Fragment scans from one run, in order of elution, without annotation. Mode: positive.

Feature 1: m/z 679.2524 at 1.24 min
MZ & Height \\
367.141 & 26 \\
366.138 & 228 \\
365.136 & 1000 \\
338.108 & 106 \\
337.104 & 494 \\

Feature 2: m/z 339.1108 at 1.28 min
MZ & Height \\
337.106 & 1000 \\
215.024 & 55 \\
163.074 & 168 \\
149.012 & 78 \\
105.033 & 279 \\

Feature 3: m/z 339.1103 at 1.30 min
MZ & Height \\
337.104 & 1000 \\
337.059 & 69 \\
169.018 & 65 \\
167.024 & 63 \\
163.074 & 330 \\
151.007 & 56 \\
149.012 & 133 \\
131.000 & 78 \\
105.034 & 385 \\
95.051 & 51 \\

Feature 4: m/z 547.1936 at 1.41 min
MZ & Height \\
339.111 & 24 \\
338.107 & 188 \\
337.105 & 1000 \\
337.049 & 28 \\
234.077 & 26 \\
233.078 & 152 \\

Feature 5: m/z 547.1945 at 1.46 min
MZ & Height \\
339.112 & 24 \\
338.107 & 193 \\
337.104 & 1000 \\
337.037 & 24 \\
233.077 & 170 \\

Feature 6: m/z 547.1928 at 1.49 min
MZ & Height \\
339.110 & 22 \\
338.108 & 252 \\
337.104 & 1000 \\
233.077 & 191 \\

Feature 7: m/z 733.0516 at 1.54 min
MZ & Height \\
644.002 & 117 \\
623.022 & 123 \\
622.029 & 1000 \\
602.027 & 114 \\
377.014 & 435 \\
223.047 & 127 \\
167.022 & 200 \\
149.011 & 353 \\
131.002 & 233 \\

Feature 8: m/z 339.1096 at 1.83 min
MZ & Height \\
339.112 & 78 \\
337.104 & 1000 \\
215.025 & 57 \\
169.017 & 45 \\
163.074 & 192 \\
151.009 & 77 \\
149.011 & 93 \\
105.033 & 294 \\

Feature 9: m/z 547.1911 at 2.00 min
MZ & Height \\
339.110 & 37 \\
338.108 & 193 \\
337.105 & 1000 \\
234.080 & 32 \\
233.079 & 160 \\

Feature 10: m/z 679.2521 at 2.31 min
MZ & Height \\
367.138 & 37 \\
366.138 & 193 \\
365.135 & 1000 \\
338.109 & 111 \\
337.105 & 430 \\

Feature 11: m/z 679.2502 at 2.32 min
MZ & Height \\
367.142 & 26 \\
366.138 & 262 \\
365.135 & 1000 \\
338.106 & 93 \\
337.104 & 479 \\

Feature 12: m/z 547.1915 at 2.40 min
MZ & Height \\
339.110 & 49 \\
338.108 & 298 \\
337.104 & 1000 \\
234.080 & 31 \\
233.076 & 208 \\

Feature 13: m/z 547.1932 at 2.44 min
MZ & Height \\
339.108 & 30 \\
338.109 & 209 \\
337.104 & 1000 \\
234.077 & 25 \\
233.077 & 139 \\

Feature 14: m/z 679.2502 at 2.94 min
MZ & Height \\
367.140 & 26 \\
366.138 & 199 \\
365.135 & 1000 \\
365.080 & 35 \\
338.108 & 95 \\
337.103 & 430 \\

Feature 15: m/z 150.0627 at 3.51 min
MZ & Height \\
106.037 & 69 \\
105.035 & 1000 \\
96.051 & 40 \\
95.050 & 289 \\
77.040 & 240 \\

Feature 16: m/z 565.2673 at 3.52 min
MZ & Height \\
565.267 & 713 \\
486.312 & 170 \\
485.312 & 282 \\
470.318 & 34 \\
469.304 & 86 \\
468.302 & 314 \\
467.299 & 1000 \\
450.205 & 61 \\
422.280 & 36 \\
371.256 & 36 \\
370.248 & 142 \\
353.241 & 120 \\
352.238 & 510 \\
338.108 & 40 \\
337.101 & 100 \\
269.188 & 36 \\
263.078 & 65 \\
251.123 & 39 \\
245.072 & 45 \\
215.109 & 39 \\
159.114 & 45 \\
116.072 & 35 \\

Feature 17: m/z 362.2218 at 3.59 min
MZ & Height \\
301.115 & 51 \\
273.121 & 97 \\
267.090 & 48 \\
256.118 & 46 \\
242.117 & 45 \\
215.021 & 47 \\
165.080 & 49 \\
164.079 & 99 \\
163.111 & 54 \\
163.074 & 1000 \\
133.085 & 91 \\
106.038 & 94 \\
105.034 & 859 \\
89.060 & 154 \\

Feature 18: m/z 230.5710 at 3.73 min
MZ & Height \\
217.024 & 23 \\
216.024 & 77 \\
215.022 & 727 \\
214.980 & 24 \\
198.015 & 42 \\
197.011 & 497 \\
181.040 & 27 \\
180.007 & 33 \\
179.001 & 269 \\
163.027 & 43 \\
160.990 & 135 \\
150.063 & 61 \\
149.059 & 526 \\
145.018 & 24 \\
119.000 & 28 \\
117.001 & 43 \\
106.038 & 59 \\
105.034 & 1000 \\
100.990 & 26 \\
95.050 & 109 \\
77.040 & 56 \\
56.968 & 23 \\

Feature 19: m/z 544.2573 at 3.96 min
MZ & Height \\
446.287 & 46 \\
412.284 & 21 \\
371.255 & 31 \\
369.171 & 23 \\
353.248 & 85 \\
351.159 & 21 \\
338.107 & 120 \\
337.104 & 1000 \\
335.238 & 29 \\
307.242 & 72 \\
233.078 & 162 \\
177.114 & 26 \\
147.116 & 28 \\

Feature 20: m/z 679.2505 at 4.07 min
MZ & Height \\
659.334 & 30 \\
367.139 & 31 \\
366.138 & 181 \\
365.135 & 1000 \\
338.106 & 80 \\
337.103 & 564 \\

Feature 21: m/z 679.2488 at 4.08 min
MZ & Height \\
367.145 & 20 \\
366.139 & 205 \\
365.135 & 1000 \\
338.105 & 97 \\
337.103 & 484 \\

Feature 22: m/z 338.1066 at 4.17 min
MZ & Height \\
338.105 & 1000 \\
215.028 & 210 \\
149.059 & 218 \\
130.066 & 245 \\
105.034 & 358 \\

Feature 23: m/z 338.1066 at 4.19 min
MZ & Height \\
338.106 & 1000 \\
151.008 & 268 \\
130.066 & 291 \\
105.033 & 218 \\

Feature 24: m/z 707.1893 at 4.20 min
MZ & Height \\
707.189 & 1000 \\
648.176 & 36 \\
550.219 & 17 \\
366.135 & 46 \\
365.136 & 258 \\
133.090 & 30 \\

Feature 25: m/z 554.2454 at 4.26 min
MZ & Height \\
554.245 & 1000 \\
537.234 & 131 \\
536.238 & 194 \\
391.077 & 54 \\
337.109 & 109 \\
265.155 & 49 \\

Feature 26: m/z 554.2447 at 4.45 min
MZ & Height \\
554.243 & 1000 \\
537.233 & 58 \\
536.231 & 75 \\
507.181 & 34 \\
506.179 & 100 \\
505.178 & 132 \\
487.165 & 67 \\
471.146 & 23 \\
469.154 & 117 \\
453.282 & 37 \\
452.287 & 24 \\
451.145 & 31 \\
390.196 & 27 \\
389.204 & 43 \\
371.189 & 22 \\
255.210 & 45 \\
208.961 & 24 \\
190.949 & 26 \\
172.939 & 27 \\
161.131 & 27 \\
147.115 & 24 \\
107.084 & 38 \\

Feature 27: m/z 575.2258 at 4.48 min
MZ & Height \\
572.021 & 22 \\
453.298 & 37 \\
366.138 & 72 \\
365.134 & 405 \\
339.111 & 25 \\
338.108 & 220 \\
337.104 & 1000 \\
262.111 & 68 \\
261.107 & 318 \\
245.043 & 25 \\
233.077 & 24 \\
161.134 & 25 \\
142.938 & 77 \\
126.022 & 73 \\

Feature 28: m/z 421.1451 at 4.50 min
MZ & Height \\
421.145 & 1000 \\
180.988 & 63 \\

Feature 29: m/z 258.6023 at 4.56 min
MZ & Height \\
215.022 & 201 \\
197.011 & 143 \\
179.000 & 96 \\
164.079 & 53 \\
163.075 & 432 \\
160.995 & 29 \\
149.012 & 28 \\
106.036 & 121 \\
105.033 & 1000 \\
95.051 & 41 \\
79.057 & 39 \\
77.039 & 66 \\

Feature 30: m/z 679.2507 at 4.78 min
MZ & Height \\
367.143 & 20 \\
366.139 & 240 \\
365.135 & 1000 \\
365.057 & 27 \\
338.108 & 91 \\
337.103 & 517 \\

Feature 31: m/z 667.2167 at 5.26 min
MZ & Height \\
622.028 & 202 \\
609.253 & 158 \\
549.231 & 87 \\
365.132 & 44 \\
355.093 & 47 \\
354.101 & 196 \\
353.098 & 1000 \\
338.106 & 190 \\
337.104 & 793 \\
227.143 & 127 \\
204.084 & 104 \\
169.101 & 64 \\

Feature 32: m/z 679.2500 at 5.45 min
MZ & Height \\
367.137 & 28 \\
366.138 & 235 \\
365.135 & 1000 \\
338.107 & 123 \\
337.104 & 552 \\

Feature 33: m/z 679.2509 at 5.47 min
MZ & Height \\
367.139 & 29 \\
366.139 & 247 \\
365.134 & 1000 \\
338.108 & 105 \\
337.103 & 473 \\
246.979 & 20 \\

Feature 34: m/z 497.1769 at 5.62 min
MZ & Height \\
497.176 & 1000 \\
382.099 & 42 \\
381.094 & 111 \\
337.112 & 41 \\
267.054 & 55 \\
261.111 & 43 \\
233.076 & 82 \\
215.020 & 60 \\
197.013 & 41 \\
184.074 & 52 \\
175.112 & 53 \\
149.059 & 46 \\
109.101 & 36 \\
105.032 & 37 \\

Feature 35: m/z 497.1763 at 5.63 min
MZ & Height \\
497.177 & 1000 \\
381.094 & 69 \\
261.104 & 44 \\
233.078 & 94 \\
197.013 & 76 \\
184.074 & 62 \\
157.081 & 57 \\
149.059 & 61 \\

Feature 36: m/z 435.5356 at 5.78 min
MZ & Height \\
334.093 & 455 \\
215.023 & 1000 \\
197.010 & 688 \\
163.079 & 534 \\
135.081 & 500 \\
119.086 & 841 \\

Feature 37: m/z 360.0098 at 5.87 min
MZ & Height \\
215.023 & 77 \\
180.074 & 52 \\
179.069 & 172 \\
164.080 & 190 \\
163.074 & 1000 \\
122.031 & 60 \\
121.029 & 517 \\
106.035 & 73 \\
105.033 & 847 \\

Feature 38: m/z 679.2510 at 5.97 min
MZ & Height \\
367.140 & 21 \\
366.138 & 222 \\
365.135 & 1000 \\
338.108 & 103 \\
337.104 & 428 \\

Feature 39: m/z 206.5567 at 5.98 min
MZ & Height \\
202.018 & 36 \\
198.016 & 71 \\
197.010 & 838 \\
184.002 & 65 \\
180.008 & 54 \\
179.001 & 382 \\
168.996 & 88 \\
165.995 & 69 \\
160.990 & 274 \\
150.985 & 191 \\
106.036 & 95 \\
105.035 & 1000 \\
95.049 & 188 \\
77.039 & 169 \\

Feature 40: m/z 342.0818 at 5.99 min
MZ & Height \\
283.026 & 223 \\
265.017 & 68 \\
257.009 & 30 \\
238.999 & 240 \\
230.993 & 57 \\
220.987 & 36 \\
212.984 & 199 \\
195.010 & 97 \\
194.974 & 51 \\
176.999 & 46 \\
168.993 & 90 \\
163.075 & 149 \\
151.986 & 31 \\
150.983 & 203 \\
150.062 & 68 \\
149.059 & 688 \\
106.036 & 104 \\
105.033 & 1000 \\
95.050 & 58 \\
77.041 & 32 \\

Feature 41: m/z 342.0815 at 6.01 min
MZ & Height \\
284.030 & 23 \\
283.025 & 199 \\
265.014 & 62 \\
257.011 & 28 \\
238.999 & 189 \\
230.995 & 59 \\
220.988 & 35 \\
212.983 & 135 \\
195.009 & 90 \\
194.973 & 45 \\
176.999 & 36 \\
168.995 & 88 \\
163.075 & 90 \\
150.984 & 182 \\
150.063 & 45 \\
149.059 & 672 \\
106.037 & 68 \\
105.034 & 1000 \\
95.050 & 58 \\
77.040 & 29 \\

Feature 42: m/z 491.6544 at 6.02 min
MZ & Height \\
476.109 & 91 \\
475.106 & 299 \\
389.090 & 97 \\
372.083 & 28 \\
371.079 & 132 \\
345.064 & 34 \\
336.092 & 20 \\
335.098 & 137 \\
334.096 & 1000 \\
285.064 & 93 \\
273.077 & 29 \\
267.053 & 69 \\
215.022 & 106 \\
197.011 & 73 \\
179.001 & 42 \\
150.062 & 72 \\
149.059 & 637 \\
106.037 & 38 \\
105.033 & 409 \\

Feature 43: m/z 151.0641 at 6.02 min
MZ & Height \\
149.059 & 157 \\
106.038 & 160 \\
105.035 & 1000 \\
96.053 & 36 \\
95.049 & 348 \\
78.043 & 26 \\
77.040 & 257 \\

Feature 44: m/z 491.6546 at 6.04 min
MZ & Height \\
477.110 & 22 \\
476.109 & 92 \\
475.106 & 317 \\
389.090 & 107 \\
372.081 & 30 \\
371.079 & 147 \\
345.064 & 40 \\
336.094 & 24 \\
335.098 & 127 \\
334.095 & 1000 \\
285.063 & 109 \\
273.076 & 30 \\
267.053 & 75 \\
249.043 & 22 \\
215.022 & 131 \\
197.011 & 91 \\
179.001 & 52 \\
160.991 & 26 \\
150.063 & 80 \\
149.059 & 738 \\
106.037 & 50 \\
105.033 & 495 \\

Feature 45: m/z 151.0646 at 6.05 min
MZ & Height \\
149.059 & 142 \\
106.038 & 141 \\
105.035 & 1000 \\
96.053 & 33 \\
95.049 & 284 \\
78.043 & 28 \\
77.040 & 218 \\

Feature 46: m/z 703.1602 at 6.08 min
MZ & Height \\
425.070 & 30 \\
409.052 & 240 \\
408.058 & 179 \\
407.056 & 1000 \\
391.044 & 50 \\
390.048 & 48 \\
389.044 & 154 \\
371.077 & 23 \\
285.062 & 43 \\
267.054 & 24 \\
215.022 & 22 \\
149.059 & 28 \\

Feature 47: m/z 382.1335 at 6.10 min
MZ & Height \\
382.131 & 1000 \\
215.021 & 306 \\
149.059 & 430 \\

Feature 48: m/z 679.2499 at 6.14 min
MZ & Height \\
677.446 & 20 \\
367.143 & 31 \\
366.138 & 197 \\
365.135 & 1000 \\
338.107 & 100 \\
337.103 & 479 \\

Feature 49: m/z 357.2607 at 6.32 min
MZ & Height \\
357.260 & 1000 \\
355.284 & 83 \\
215.027 & 45 \\
163.075 & 250 \\
149.058 & 52 \\
105.033 & 238 \\

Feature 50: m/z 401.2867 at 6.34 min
MZ & Height \\
401.287 & 1000 \\
399.304 & 98 \\
399.069 & 29 \\
345.145 & 58 \\
285.064 & 42 \\
267.053 & 34 \\
215.024 & 91 \\
197.013 & 29 \\
179.000 & 69 \\
163.075 & 45 \\
160.989 & 27 \\
149.058 & 82 \\
133.967 & 54 \\
115.962 & 30 \\
105.032 & 35 \\

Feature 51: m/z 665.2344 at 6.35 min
MZ & Height \\
622.021 & 21 \\
353.123 & 21 \\
352.123 & 229 \\
351.119 & 1000 \\
339.110 & 27 \\
338.106 & 169 \\
337.105 & 736 \\

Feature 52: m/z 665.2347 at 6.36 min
MZ & Height \\
622.028 & 24 \\
352.123 & 202 \\
351.119 & 1000 \\
338.106 & 135 \\
337.104 & 785 \\

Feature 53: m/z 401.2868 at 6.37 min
MZ & Height \\
401.287 & 1000 \\
399.305 & 63 \\
399.075 & 35 \\
285.065 & 41 \\
254.924 & 29 \\
215.023 & 134 \\
197.012 & 82 \\
163.073 & 27 \\
160.988 & 45 \\
149.059 & 154 \\
133.972 & 49 \\
115.963 & 75 \\
105.033 & 41 \\

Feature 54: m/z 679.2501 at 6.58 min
MZ & Height \\
366.138 & 119 \\
365.135 & 576 \\
339.109 & 24 \\
338.107 & 198 \\
337.103 & 1000 \\

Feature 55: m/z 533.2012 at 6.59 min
MZ & Height \\
531.362 & 50 \\
530.303 & 35 \\
522.156 & 69 \\
521.146 & 156 \\
505.142 & 57 \\
504.141 & 298 \\
503.137 & 775 \\
487.562 & 36 \\
399.109 & 112 \\
363.129 & 102 \\
362.127 & 783 \\
341.067 & 97 \\
313.098 & 45 \\
301.109 & 42 \\
295.088 & 37 \\
215.021 & 157 \\
197.012 & 102 \\
179.000 & 64 \\
164.078 & 61 \\
163.075 & 664 \\
149.057 & 43 \\
105.034 & 1000 \\

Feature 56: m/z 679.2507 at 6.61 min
MZ & Height \\
366.139 & 154 \\
365.135 & 622 \\
339.110 & 31 \\
338.107 & 208 \\
337.104 & 1000 \\

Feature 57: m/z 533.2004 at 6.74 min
MZ & Height \\
522.150 & 88 \\
521.147 & 287 \\
505.141 & 57 \\
504.140 & 256 \\
503.136 & 804 \\
400.113 & 132 \\
399.111 & 541 \\
382.104 & 38 \\
381.100 & 155 \\
363.130 & 87 \\
362.127 & 729 \\
359.079 & 52 \\
341.068 & 34 \\
301.109 & 280 \\
240.091 & 42 \\
215.022 & 158 \\
197.011 & 105 \\
179.001 & 59 \\
164.078 & 117 \\
163.075 & 1000 \\
106.036 & 81 \\
105.033 & 996 \\

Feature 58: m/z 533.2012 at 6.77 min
MZ & Height \\
522.152 & 109 \\
521.148 & 277 \\
505.141 & 65 \\
504.142 & 290 \\
503.136 & 886 \\
400.112 & 109 \\
399.110 & 520 \\
381.098 & 160 \\
363.129 & 107 \\
362.127 & 852 \\
319.047 & 75 \\
301.108 & 302 \\
295.084 & 43 \\
240.090 & 53 \\
215.022 & 178 \\
197.012 & 69 \\
179.000 & 41 \\
164.079 & 138 \\
163.075 & 1000 \\
149.059 & 73 \\
106.036 & 49 \\
105.034 & 923 \\

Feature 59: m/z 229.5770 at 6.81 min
MZ & Height \\
216.026 & 50 \\
215.021 & 1000 \\
197.012 & 696 \\
180.007 & 36 \\
179.001 & 485 \\
163.075 & 28 \\
160.991 & 131 \\
117.000 & 37 \\
106.043 & 53 \\
105.034 & 695 \\
95.050 & 75 \\
77.038 & 58 \\
56.968 & 29 \\

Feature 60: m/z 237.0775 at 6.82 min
MZ & Height \\
216.021 & 70 \\
215.022 & 554 \\
201.006 & 65 \\
197.012 & 350 \\
180.005 & 55 \\
179.001 & 173 \\
167.024 & 94 \\
163.074 & 90 \\
160.991 & 125 \\
150.984 & 147 \\
149.010 & 215 \\
131.001 & 118 \\
106.039 & 68 \\
105.034 & 1000 \\
95.051 & 142 \\
77.039 & 107 \\
56.968 & 65 \\

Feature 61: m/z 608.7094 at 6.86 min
MZ & Height \\
539.284 & 184 \\
495.253 & 387 \\
451.230 & 557 \\
408.209 & 160 \\
407.201 & 557 \\
363.180 & 226 \\
291.232 & 360 \\
254.145 & 166 \\
247.205 & 665 \\
221.137 & 149 \\
210.118 & 229 \\
188.105 & 168 \\
177.112 & 554 \\
166.090 & 294 \\
165.090 & 239 \\
147.079 & 196 \\
144.077 & 373 \\
133.087 & 1000 \\
124.081 & 218 \\
121.064 & 305 \\
102.069 & 181 \\
89.061 & 604 \\

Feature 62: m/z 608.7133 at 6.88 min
MZ & Height \\
495.261 & 429 \\
452.231 & 126 \\
451.234 & 516 \\
408.211 & 171 \\
407.205 & 445 \\
363.184 & 155 \\
291.233 & 351 \\
247.208 & 528 \\
232.132 & 137 \\
221.139 & 197 \\
188.104 & 173 \\
177.113 & 750 \\
166.092 & 380 \\
165.092 & 237 \\
147.081 & 183 \\
144.078 & 486 \\
133.087 & 1000 \\
131.073 & 136 \\
121.065 & 418 \\
89.061 & 734 \\
87.046 & 132 \\
85.103 & 189 \\

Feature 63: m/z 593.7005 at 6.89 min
MZ & Height \\
495.260 & 265 \\
452.235 & 133 \\
451.235 & 469 \\
408.211 & 121 \\
407.208 & 417 \\
363.180 & 206 \\
291.232 & 244 \\
247.208 & 586 \\
221.139 & 211 \\
210.118 & 146 \\
188.105 & 181 \\
177.114 & 706 \\
166.092 & 277 \\
165.091 & 168 \\
144.079 & 406 \\
133.087 & 1000 \\
124.081 & 164 \\
121.064 & 395 \\
89.061 & 685 \\
87.045 & 119 \\

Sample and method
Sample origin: Homo sapiens
MS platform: maXis
Study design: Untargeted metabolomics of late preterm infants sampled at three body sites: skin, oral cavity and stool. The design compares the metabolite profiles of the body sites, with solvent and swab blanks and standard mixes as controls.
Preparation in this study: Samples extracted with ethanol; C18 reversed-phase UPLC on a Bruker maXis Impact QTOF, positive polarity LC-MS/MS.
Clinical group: healthy late preterm infant
Material: feces
Method: C18 RP-UPLC maXis Impact positive mode
Keywords: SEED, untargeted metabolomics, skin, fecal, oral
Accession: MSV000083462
